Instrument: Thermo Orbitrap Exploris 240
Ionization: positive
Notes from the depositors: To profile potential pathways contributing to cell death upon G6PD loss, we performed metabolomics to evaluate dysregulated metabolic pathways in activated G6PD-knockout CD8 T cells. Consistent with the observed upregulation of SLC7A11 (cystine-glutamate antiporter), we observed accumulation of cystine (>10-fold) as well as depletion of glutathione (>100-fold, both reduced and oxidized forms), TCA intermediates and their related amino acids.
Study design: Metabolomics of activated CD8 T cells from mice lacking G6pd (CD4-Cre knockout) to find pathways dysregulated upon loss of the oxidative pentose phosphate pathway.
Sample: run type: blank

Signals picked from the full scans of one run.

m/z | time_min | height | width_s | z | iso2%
203.081 | 10.27 | 1.6e5 | 44 | - | -
202.922 | 10.38 | 1.2e5 | 39 | - | -
168.946 | 10.43 | 5.2e5 | 204 | - | -
144.928 | 10.43 | 3.2e5 | 157 | - | -
128.954 | 10.49 | 1.2e6 | 17 | - | -
206.150 | 10.49 | 2.3e5 | 7 | 1 | -
202.078 | 10.55 | 9.4e5 | 16 | - | -
234.170 | 10.58 | 2.4e5 | 7 | 1 | -
239.149 | 10.61 | 2.9e5 | 90 | - | -
202.078 | 10.69 | 9.3e5 | 7 | - | -
134.118 | 10.69 | 2.5e5 | 29 | 1 | -
119.126 | 10.78 | 1.1e6 | 11 | - | -
128.954 | 10.81 | 9.6e5 | 22 | - | -
203.081 | 10.81 | 1.6e5 | 9 | - | -
202.078 | 10.90 | 9.3e5 | 11 | - | -
128.954 | 11.14 | 9.4e5 | 11 | - | -
128.954 | 11.27 | 9.6e5 | 13 | - | -
119.126 | 11.39 | 1.2e6 | 7 | - | -
195.123 | 11.39 | 4.7e5 | 47 | - | -
239.149 | 11.45 | 3.3e5 | 56 | - | -
128.954 | 11.68 | 9.8e5 | 32 | - | -
119.126 | 11.71 | 1.3e6 | 7 | - | -
202.078 | 11.71 | 9.4e5 | 110 | - | -
203.081 | 11.80 | 1.6e5 | 16 | - | -
203.081 | 12.19 | 1.6e5 | 20 | - | -
203.081 | 12.43 | 1.6e5 | 34 | - | -
128.954 | 12.52 | 9.4e5 | 12 | - | -
128.954 | 12.90 | 1.1e6 | 9 | - | -
144.928 | 12.96 | 2.5e5 | 24 | - | -
128.953 | 13.02 | 1.1e6 | 12 | - | -
195.123 | 13.05 | 6.0e5 | 99 | - | -
128.954 | 13.10 | 1.1e6 | 10 | - | -
239.149 | 13.22 | 3.7e5 | 72 | - | -
195.123 | 13.27 | 7.6e5 | 27 | 1 | -
128.953 | 13.30 | 1.0e6 | 13 | - | -
162.130 | 13.30 | 2.3e5 | 13 | - | -
122.081 | 13.30 | 2.2e5 | 12 | - | -
128.953 | 13.35 | 7.4e5 | 8 | - | -
151.097 | 13.35 | 2.6e5 | 221 | - | -
142.939 | 13.35 | 1.3e5 | 10 | - | -
